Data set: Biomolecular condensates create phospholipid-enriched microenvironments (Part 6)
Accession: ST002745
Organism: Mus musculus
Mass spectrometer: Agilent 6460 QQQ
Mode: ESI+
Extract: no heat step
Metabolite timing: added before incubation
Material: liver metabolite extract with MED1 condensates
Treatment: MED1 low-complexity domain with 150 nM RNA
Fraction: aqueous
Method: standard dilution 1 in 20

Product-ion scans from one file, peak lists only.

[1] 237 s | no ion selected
> [601.500 100]

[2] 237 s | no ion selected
> [599.500 100]

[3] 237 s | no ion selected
> [184.100 100]

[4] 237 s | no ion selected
> [597.500 100]

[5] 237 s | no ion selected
> [577.500 100]

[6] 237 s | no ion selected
> [575.500 100]

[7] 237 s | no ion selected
> [346.300 100]

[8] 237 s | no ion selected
> [184.100 100]

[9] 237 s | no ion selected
> [184.100 100]

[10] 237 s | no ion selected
> [551.500 100]

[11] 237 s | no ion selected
> [549.500 100]

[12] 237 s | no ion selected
> [184.100 100]
